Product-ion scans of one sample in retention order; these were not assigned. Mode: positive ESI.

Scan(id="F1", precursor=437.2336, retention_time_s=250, peaks={129.101: 15, 155.094: 11, 162.063: 11, 191.903: 12, 201.128: 10, 214.916: 35, 215.921: 17, 232.930: 20, 233.167: 13, 248.888: 13, 250.938: 15, 266.911: 12, 339.292: 11, 349.863: 10, 364.711: 12, 382.212: 14, 402.715: 12, 437.237: 100})

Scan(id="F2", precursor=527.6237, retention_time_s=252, peaks={174.899: 14, 180.130: 16, 183.149: 19, 204.934: 18, 214.915: 28, 230.887: 25, 232.928: 22, 241.089: 15, 248.901: 36, 250.937: 15, 289.104: 15, 342.128: 17, 362.895: 15, 376.837: 16, 433.230: 15, 441.975: 17, 471.725: 17, 525.287: 100})

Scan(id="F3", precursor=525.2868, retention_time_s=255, peaks={112.091: 18, 145.053: 15, 214.917: 30, 240.130: 16, 250.938: 24, 270.209: 19, 359.240: 15, 378.753: 14, 387.398: 14, 388.228: 14, 416.417: 14, 443.904: 16, 480.700: 16, 489.583: 16, 492.213: 14, 498.948: 14, 506.717: 14, 525.287: 100})

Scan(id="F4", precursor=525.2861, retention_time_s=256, peaks={102.074: 17, 114.057: 16, 129.064: 16, 158.925: 35, 174.101: 17, 205.117: 17, 214.914: 42, 232.928: 41, 250.941: 29, 315.062: 22, 354.286: 18, 449.296: 17, 458.239: 16, 459.139: 31, 461.163: 17, 474.292: 16, 512.730: 17, 525.285: 100})

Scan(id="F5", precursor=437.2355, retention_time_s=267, peaks={110.070: 14, 129.065: 12, 130.095: 20, 139.092: 12, 159.093: 12, 244.828: 13, 254.102: 14, 293.855: 15, 342.897: 12, 346.314: 12, 353.830: 13, 354.357: 13, 368.781: 14, 411.801: 13, 413.723: 14, 414.759: 13, 418.829: 13, 437.234: 100})

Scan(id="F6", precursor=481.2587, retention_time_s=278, peaks={145.077: 12, 159.095: 12, 167.076: 12, 173.126: 11, 177.117: 13, 211.145: 14, 233.136: 11, 255.106: 13, 259.135: 13, 288.952: 11, 369.300: 13, 380.876: 14, 386.850: 12, 389.925: 11, 390.373: 12, 418.280: 11, 427.720: 13, 481.261: 100})

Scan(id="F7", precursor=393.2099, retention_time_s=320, peaks={133.994: 8, 136.076: 7, 149.021: 8, 167.007: 16, 231.921: 7, 241.012: 7, 272.163: 7, 289.098: 9, 309.149: 11, 311.167: 11, 325.150: 10, 325.876: 8, 327.158: 20, 329.176: 11, 347.186: 16, 351.103: 7, 388.201: 7, 393.208: 100})

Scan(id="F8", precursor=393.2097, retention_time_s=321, peaks={110.072: 4, 136.078: 4, 157.987: 4, 180.058: 4, 194.952: 7, 209.036: 5, 236.928: 4, 265.087: 4, 267.081: 4, 291.082: 4, 307.147: 5, 310.187: 5, 311.166: 5, 327.168: 8, 329.078: 4, 329.183: 9, 358.938: 4, 393.210: 100})

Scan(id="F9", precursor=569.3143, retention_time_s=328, peaks={130.092: 5, 179.085: 6, 188.075: 5, 242.182: 4, 293.116: 5, 318.032: 5, 373.975: 5, 406.842: 4, 413.092: 5, 433.131: 4, 441.248: 5, 443.166: 4, 445.861: 5, 458.933: 5, 463.416: 5, 495.410: 5, 567.300: 4, 569.312: 100})

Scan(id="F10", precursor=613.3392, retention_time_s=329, peaks={69.087: 8, 101.077: 8, 110.070: 8, 111.094: 8, 129.101: 8, 141.078: 8, 206.140: 8, 211.148: 8, 212.140: 8, 220.094: 8, 306.943: 9, 314.173: 11, 382.091: 8, 404.192: 8, 513.032: 8, 518.734: 8, 594.016: 9, 613.340: 100})

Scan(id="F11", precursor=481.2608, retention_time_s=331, peaks={130.089: 9, 159.100: 9, 165.093: 9, 172.100: 24, 181.059: 9, 209.088: 9, 213.079: 9, 239.102: 9, 257.201: 9, 307.128: 11, 331.918: 13, 336.391: 13, 377.922: 10, 382.993: 10, 390.185: 10, 426.197: 9, 476.165: 9, 481.262: 100})

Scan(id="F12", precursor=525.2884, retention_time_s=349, peaks={48.002: 10, 101.061: 11, 175.002: 10, 191.025: 11, 236.118: 10, 239.117: 11, 254.104: 11, 301.075: 10, 319.189: 10, 347.003: 12, 361.049: 10, 368.414: 13, 395.258: 10, 441.293: 13, 477.306: 10, 488.290: 12, 521.731: 10, 525.289: 100})

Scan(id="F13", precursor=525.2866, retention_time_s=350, peaks={110.076: 8, 130.090: 8, 135.114: 8, 172.099: 8, 176.110: 8, 178.891: 8, 195.135: 9, 223.047: 8, 226.079: 8, 229.102: 10, 264.993: 10, 277.167: 9, 278.121: 12, 323.935: 10, 359.246: 8, 398.462: 8, 437.140: 8, 525.290: 100})

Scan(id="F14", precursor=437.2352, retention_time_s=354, peaks={106.949: 11, 130.093: 11, 130.109: 13, 153.029: 12, 172.093: 10, 179.916: 11, 212.056: 12, 263.155: 15, 272.130: 11, 296.054: 12, 308.126: 12, 310.982: 13, 312.066: 12, 361.295: 11, 362.724: 12, 393.036: 12, 412.176: 11, 437.235: 100})

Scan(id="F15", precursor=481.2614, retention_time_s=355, peaks={130.091: 16, 185.102: 11, 197.127: 15, 251.032: 15, 253.077: 11, 293.985: 12, 295.138: 11, 297.177: 13, 303.045: 11, 317.835: 12, 352.135: 14, 365.213: 15, 376.806: 11, 405.841: 10, 406.931: 10, 410.238: 12, 431.185: 12, 481.263: 100})

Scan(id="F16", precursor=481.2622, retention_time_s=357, peaks={109.013: 8, 137.083: 8, 172.096: 24, 217.073: 8, 228.991: 8, 236.063: 8, 240.084: 14, 254.107: 9, 281.950: 9, 287.104: 8, 305.076: 8, 308.974: 8, 309.128: 8, 375.249: 8, 415.695: 8, 463.165: 8, 479.242: 8, 481.260: 100})

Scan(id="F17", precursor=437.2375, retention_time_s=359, peaks={130.087: 9, 141.006: 13, 170.833: 10, 173.088: 10, 174.162: 11, 211.148: 11, 223.021: 10, 227.067: 10, 239.096: 10, 256.889: 10, 281.070: 10, 289.003: 9, 307.149: 10, 313.072: 11, 390.833: 12, 427.174: 10, 433.239: 9, 437.237: 100})

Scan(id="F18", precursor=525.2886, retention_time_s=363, peaks={148.921: 8, 195.099: 9, 269.070: 9, 279.011: 10, 284.218: 8, 316.687: 9, 323.122: 8, 333.989: 9, 355.155: 9, 367.000: 9, 368.999: 9, 382.768: 8, 396.279: 8, 407.071: 8, 418.187: 9, 443.121: 8, 447.547: 9, 525.287: 100})

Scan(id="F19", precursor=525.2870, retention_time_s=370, peaks={130.083: 9, 158.084: 9, 172.100: 11, 198.070: 10, 234.093: 10, 247.088: 9, 254.102: 9, 266.948: 16, 277.124: 9, 302.847: 9, 400.257: 9, 436.409: 12, 452.907: 9, 457.181: 12, 460.788: 9, 494.234: 10, 522.326: 10, 525.288: 100})

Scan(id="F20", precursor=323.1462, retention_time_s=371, peaks={115.972: 10, 141.007: 8, 143.087: 9, 146.984: 8, 147.082: 17, 157.103: 10, 158.094: 8, 166.978: 8, 172.098: 8, 220.870: 8, 227.067: 10, 246.027: 9, 251.072: 9, 251.124: 51, 261.185: 9, 264.204: 9, 289.219: 8, 323.148: 100})

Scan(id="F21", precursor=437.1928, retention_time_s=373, peaks={130.095: 11, 133.989: 12, 156.113: 12, 158.089: 11, 194.148: 12, 197.123: 11, 209.088: 11, 212.089: 19, 213.111: 10, 230.283: 11, 249.099: 11, 263.798: 13, 287.805: 11, 303.125: 13, 323.147: 11, 413.328: 15, 429.737: 13, 437.196: 100})

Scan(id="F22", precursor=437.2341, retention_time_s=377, peaks={130.065: 9, 130.083: 8, 174.912: 9, 209.091: 10, 211.082: 8, 212.094: 9, 218.969: 9, 221.116: 9, 222.202: 9, 259.070: 8, 283.076: 8, 295.046: 9, 313.117: 8, 339.812: 8, 393.218: 9, 414.128: 8, 435.288: 9, 437.234: 100})

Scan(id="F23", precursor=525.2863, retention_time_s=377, peaks={98.032: 8, 149.069: 8, 159.090: 14, 173.098: 9, 175.028: 8, 186.109: 8, 194.933: 8, 254.093: 11, 281.006: 9, 293.133: 8, 302.130: 8, 308.160: 7, 308.226: 8, 328.036: 9, 329.171: 8, 372.919: 10, 387.985: 8, 525.287: 100})

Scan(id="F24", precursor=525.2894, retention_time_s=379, peaks={111.119: 9, 114.038: 8, 129.104: 8, 172.097: 12, 186.115: 8, 241.024: 7, 248.093: 8, 252.183: 7, 277.130: 7, 293.212: 8, 301.145: 10, 303.048: 9, 328.829: 7, 343.129: 9, 410.032: 13, 446.198: 8, 523.267: 9, 525.289: 100})

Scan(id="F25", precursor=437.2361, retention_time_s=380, peaks={107.967: 10, 109.100: 8, 133.052: 7, 138.987: 8, 151.076: 7, 172.097: 7, 174.104: 7, 198.995: 8, 245.108: 7, 248.892: 7, 267.969: 8, 278.025: 8, 287.131: 6, 288.091: 6, 354.848: 6, 355.208: 6, 382.873: 7, 437.235: 100})

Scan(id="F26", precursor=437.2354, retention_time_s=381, peaks={120.079: 9, 149.988: 9, 160.088: 9, 164.920: 12, 172.097: 9, 183.028: 8, 194.972: 9, 199.087: 9, 212.080: 9, 216.994: 9, 258.133: 9, 263.094: 12, 297.160: 9, 313.153: 9, 317.052: 9, 378.263: 10, 389.240: 9, 437.237: 100})

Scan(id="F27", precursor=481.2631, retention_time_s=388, peaks={101.137: 5, 137.130: 6, 159.078: 5, 172.094: 13, 184.888: 7, 205.041: 5, 213.102: 5, 220.059: 6, 254.098: 7, 266.085: 5, 275.202: 5, 291.207: 5, 315.207: 6, 333.288: 5, 336.924: 5, 436.651: 5, 470.168: 6, 481.262: 100})

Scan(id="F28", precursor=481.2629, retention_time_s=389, peaks={45.065: 8, 76.012: 9, 82.002: 9, 136.063: 7, 137.130: 8, 148.994: 7, 172.094: 7, 184.887: 10, 232.918: 9, 264.314: 9, 267.117: 8, 269.876: 7, 299.192: 8, 390.790: 7, 420.153: 7, 436.277: 7, 466.198: 7, 481.261: 100})

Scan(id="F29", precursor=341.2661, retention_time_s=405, peaks={107.081: 11, 111.086: 9, 112.073: 10, 123.077: 8, 128.109: 8, 129.171: 8, 134.017: 9, 137.133: 8, 161.100: 9, 179.181: 9, 189.162: 9, 211.165: 8, 240.154: 8, 251.241: 11, 267.192: 10, 295.227: 9, 325.202: 9, 341.264: 100})

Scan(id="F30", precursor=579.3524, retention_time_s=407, peaks={109.104: 11, 164.927: 11, 172.095: 33, 202.903: 11, 273.214: 11, 295.186: 14, 297.246: 15, 301.138: 13, 327.245: 14, 328.249: 15, 332.247: 11, 343.225: 15, 347.252: 11, 350.235: 13, 458.096: 11, 524.246: 11, 577.362: 13, 579.348: 100})

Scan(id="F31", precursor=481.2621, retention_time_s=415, peaks={172.094: 11, 173.092: 5, 189.137: 5, 210.150: 5, 211.119: 6, 254.117: 13, 257.001: 6, 274.102: 5, 293.215: 6, 306.668: 5, 316.072: 5, 343.227: 6, 385.351: 5, 420.406: 6, 425.335: 5, 449.298: 6, 479.250: 6, 481.259: 100})

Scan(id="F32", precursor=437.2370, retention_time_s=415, peaks={100.078: 8, 127.153: 7, 151.146: 8, 153.054: 7, 155.084: 7, 168.059: 7, 172.113: 10, 182.123: 7, 184.890: 10, 194.997: 9, 214.996: 7, 270.335: 7, 301.138: 7, 303.107: 7, 377.084: 8, 435.229: 7, 435.325: 12, 437.238: 100})

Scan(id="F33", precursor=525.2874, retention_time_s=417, peaks={133.086: 10, 152.015: 9, 163.000: 11, 184.892: 14, 190.910: 8, 194.079: 10, 227.100: 8, 233.076: 9, 252.874: 9, 284.134: 10, 289.176: 8, 313.836: 8, 320.875: 8, 477.828: 8, 485.130: 8, 522.597: 13, 523.609: 8, 525.290: 100})

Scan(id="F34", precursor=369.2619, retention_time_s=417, peaks={99.999: 13, 111.117: 9, 128.118: 8, 134.100: 9, 146.164: 11, 166.083: 9, 173.077: 8, 184.889: 16, 189.091: 8, 227.064: 10, 235.144: 9, 254.099: 10, 293.222: 11, 325.230: 10, 327.225: 9, 328.223: 9, 329.207: 9, 369.261: 100})

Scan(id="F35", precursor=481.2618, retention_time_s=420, peaks={61.887: 6, 130.063: 7, 161.100: 6, 162.906: 7, 172.095: 9, 182.972: 6, 194.021: 6, 212.050: 7, 219.134: 6, 279.027: 8, 299.120: 6, 302.805: 6, 347.747: 6, 367.812: 8, 402.005: 6, 423.235: 6, 479.246: 16, 481.262: 100})

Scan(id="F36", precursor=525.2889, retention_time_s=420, peaks={51.007: 9, 130.919: 9, 162.906: 10, 173.098: 8, 184.892: 32, 197.129: 9, 225.166: 10, 296.913: 9, 372.904: 9, 395.749: 10, 427.137: 9, 456.710: 9, 463.374: 10, 480.395: 10, 482.406: 9, 521.750: 12, 523.262: 8, 525.286: 100})

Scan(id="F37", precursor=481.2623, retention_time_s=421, peaks={145.101: 10, 159.081: 8, 162.914: 9, 184.895: 9, 216.968: 7, 239.099: 9, 241.129: 8, 254.099: 9, 255.105: 9, 257.109: 9, 296.150: 9, 297.791: 8, 401.365: 8, 439.347: 8, 478.211: 8, 479.251: 12, 479.340: 9, 481.260: 100})

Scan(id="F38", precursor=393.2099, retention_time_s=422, peaks={159.048: 11, 164.874: 11, 171.023: 11, 172.093: 12, 175.152: 11, 184.886: 12, 186.894: 22, 200.124: 13, 203.183: 11, 207.072: 11, 229.115: 13, 254.106: 14, 347.230: 13, 347.257: 12, 350.195: 11, 391.281: 12, 391.364: 12, 393.209: 100})

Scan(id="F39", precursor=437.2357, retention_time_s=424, peaks={133.102: 10, 169.076: 8, 184.890: 18, 185.891: 11, 198.009: 10, 214.250: 8, 215.249: 9, 235.068: 10, 241.144: 14, 249.136: 8, 255.168: 8, 270.229: 9, 270.320: 10, 301.131: 10, 391.144: 9, 394.228: 11, 407.934: 13, 437.236: 100})

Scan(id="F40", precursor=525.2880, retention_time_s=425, peaks={151.148: 11, 153.049: 11, 184.888: 47, 189.014: 12, 206.149: 11, 211.090: 13, 225.225: 11, 236.145: 14, 286.814: 13, 320.862: 23, 324.886: 11, 357.235: 13, 436.945: 12, 437.673: 15, 478.267: 12, 523.400: 12, 523.614: 19, 525.286: 100})

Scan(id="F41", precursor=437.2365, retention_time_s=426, peaks={109.102: 8, 137.160: 9, 139.099: 9, 149.132: 9, 169.174: 8, 172.098: 9, 184.891: 24, 184.921: 7, 185.893: 9, 240.065: 7, 254.871: 7, 331.875: 7, 346.780: 7, 351.163: 7, 369.163: 8, 381.238: 7, 389.357: 8, 437.237: 100})

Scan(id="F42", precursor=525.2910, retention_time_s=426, peaks={131.085: 8, 184.887: 37, 194.021: 9, 227.034: 11, 243.096: 8, 247.180: 8, 252.879: 12, 254.093: 10, 295.238: 8, 302.816: 7, 320.871: 17, 347.790: 12, 354.067: 10, 359.270: 8, 380.152: 8, 432.148: 8, 522.577: 11, 525.290: 100})

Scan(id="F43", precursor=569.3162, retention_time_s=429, peaks={101.059: 9, 158.092: 10, 177.115: 8, 184.886: 12, 207.104: 8, 217.117: 10, 226.884: 10, 238.967: 9, 244.835: 10, 254.099: 12, 263.055: 8, 284.812: 17, 305.173: 9, 311.295: 8, 388.126: 9, 478.685: 8, 533.223: 11, 569.315: 100})

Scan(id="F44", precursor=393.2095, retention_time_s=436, peaks={126.968: 14, 133.025: 10, 149.015: 10, 153.017: 10, 162.988: 12, 173.018: 9, 183.090: 12, 184.891: 16, 185.889: 13, 205.129: 10, 225.044: 10, 233.082: 11, 239.271: 9, 258.162: 9, 275.114: 9, 327.968: 11, 348.263: 9, 393.209: 100})

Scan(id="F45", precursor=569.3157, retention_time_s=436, peaks={105.028: 9, 162.911: 9, 172.099: 20, 173.098: 9, 184.892: 16, 197.162: 9, 203.079: 10, 226.953: 14, 252.872: 11, 254.880: 10, 280.863: 11, 295.866: 10, 320.786: 10, 322.912: 11, 386.914: 10, 407.132: 10, 460.141: 9, 569.313: 100})

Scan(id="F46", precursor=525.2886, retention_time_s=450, peaks={95.087: 6, 181.089: 6, 195.041: 6, 242.934: 6, 249.105: 6, 254.102: 6, 269.853: 7, 270.948: 6, 290.183: 6, 321.288: 7, 324.753: 6, 326.037: 7, 335.017: 6, 346.913: 6, 403.242: 6, 481.205: 6, 522.585: 6, 525.286: 100})

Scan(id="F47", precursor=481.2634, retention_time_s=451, peaks={116.072: 8, 182.958: 9, 184.886: 11, 184.983: 9, 186.104: 9, 209.001: 9, 217.196: 9, 227.031: 9, 230.968: 10, 251.129: 12, 254.105: 9, 275.089: 8, 275.139: 8, 280.866: 8, 315.146: 9, 401.157: 8, 479.252: 15, 481.262: 100})

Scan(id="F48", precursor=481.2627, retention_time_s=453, peaks={109.104: 7, 125.043: 7, 152.074: 6, 158.993: 6, 172.096: 13, 180.114: 7, 184.888: 7, 222.092: 6, 234.103: 6, 234.995: 7, 272.147: 7, 282.846: 7, 286.845: 6, 300.004: 6, 343.221: 6, 357.001: 7, 479.237: 9, 481.264: 100})

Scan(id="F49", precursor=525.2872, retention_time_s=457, peaks={96.086: 9, 168.110: 11, 172.112: 11, 191.075: 9, 219.128: 8, 245.112: 7, 247.035: 9, 255.054: 9, 264.095: 9, 268.145: 8, 300.014: 10, 310.842: 8, 360.125: 9, 381.272: 8, 383.799: 8, 446.929: 11, 523.695: 9, 525.288: 100})

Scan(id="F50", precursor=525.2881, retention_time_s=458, peaks={164.921: 7, 172.097: 16, 173.104: 8, 183.147: 7, 194.076: 7, 218.082: 7, 226.080: 7, 289.014: 7, 308.025: 8, 311.313: 9, 355.737: 10, 360.099: 7, 376.182: 7, 382.318: 8, 474.441: 7, 495.826: 8, 500.998: 11, 525.287: 100})

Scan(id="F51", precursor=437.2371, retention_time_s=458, peaks={144.981: 10, 167.115: 11, 184.893: 15, 208.055: 9, 235.993: 11, 237.032: 10, 240.087: 9, 251.092: 11, 271.093: 10, 290.865: 15, 294.903: 10, 335.157: 10, 347.181: 10, 373.196: 9, 386.813: 9, 391.164: 11, 391.199: 12, 437.239: 100})

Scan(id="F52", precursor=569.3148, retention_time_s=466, peaks={172.090: 12, 184.888: 24, 191.025: 11, 259.121: 11, 271.944: 9, 282.087: 10, 287.801: 10, 292.127: 11, 297.157: 12, 313.216: 10, 318.973: 9, 334.938: 13, 370.914: 11, 370.949: 13, 512.142: 11, 539.803: 9, 566.273: 10, 569.313: 100})

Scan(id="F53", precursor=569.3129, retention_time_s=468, peaks={132.169: 9, 158.094: 9, 283.033: 9, 296.856: 9, 332.679: 13, 359.130: 9, 362.968: 10, 385.937: 12, 413.724: 10, 417.042: 9, 436.975: 10, 467.805: 11, 471.230: 10, 472.300: 9, 503.265: 12, 532.150: 10, 535.793: 9, 569.314: 100})

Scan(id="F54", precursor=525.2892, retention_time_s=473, peaks={111.082: 8, 114.972: 9, 120.086: 9, 198.129: 9, 230.875: 10, 262.923: 9, 278.274: 10, 311.165: 9, 361.829: 10, 366.278: 9, 371.937: 9, 374.776: 9, 415.728: 10, 451.209: 8, 455.025: 10, 485.826: 9, 498.740: 9, 525.289: 100})

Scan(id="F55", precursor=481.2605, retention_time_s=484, peaks={96.084: 9, 186.902: 10, 187.125: 9, 190.873: 12, 196.133: 12, 208.885: 11, 240.835: 9, 248.894: 10, 254.884: 12, 271.074: 12, 282.886: 11, 285.123: 10, 311.070: 14, 315.069: 13, 338.801: 10, 360.253: 10, 456.747: 10, 481.258: 100})

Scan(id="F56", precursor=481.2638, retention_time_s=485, peaks={78.955: 14, 172.093: 14, 194.938: 13, 202.895: 14, 208.878: 19, 216.950: 15, 246.864: 20, 248.906: 17, 254.095: 13, 264.877: 16, 271.073: 22, 349.335: 17, 354.941: 15, 368.368: 13, 391.210: 13, 421.473: 16, 444.707: 13, 481.264: 100})

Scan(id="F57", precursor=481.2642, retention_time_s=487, peaks={116.072: 7, 172.100: 9, 188.920: 8, 230.891: 11, 232.928: 10, 240.093: 10, 243.031: 7, 248.896: 10, 264.870: 8, 266.913: 10, 268.920: 14, 311.835: 7, 395.978: 9, 396.973: 9, 414.992: 7, 441.118: 8, 460.917: 7, 481.264: 100})

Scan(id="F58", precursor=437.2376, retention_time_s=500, peaks={112.089: 12, 121.022: 13, 150.978: 13, 156.869: 13, 180.058: 14, 198.035: 14, 225.924: 12, 232.930: 17, 251.832: 13, 265.855: 12, 305.069: 12, 325.062: 13, 333.346: 13, 339.826: 12, 347.002: 12, 363.174: 13, 371.986: 12, 437.236: 100})

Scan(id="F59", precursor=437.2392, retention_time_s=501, peaks={110.069: 22, 139.954: 14, 158.082: 24, 172.095: 14, 174.899: 20, 182.000: 14, 195.110: 22, 214.919: 22, 215.136: 17, 230.891: 20, 255.114: 14, 279.114: 15, 315.864: 16, 316.875: 16, 354.965: 14, 358.136: 16, 393.849: 14, 437.236: 100})

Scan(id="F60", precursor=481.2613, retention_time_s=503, peaks={155.136: 10, 172.099: 17, 186.112: 16, 191.056: 10, 197.101: 9, 202.897: 10, 232.928: 9, 248.900: 9, 253.068: 13, 300.845: 9, 317.965: 9, 405.985: 10, 413.477: 10, 421.882: 11, 427.318: 13, 440.906: 10, 450.406: 10, 481.263: 100})

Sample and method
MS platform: maXis
Run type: blank
Dataset: Cave Bacteria Metabolic Profiling
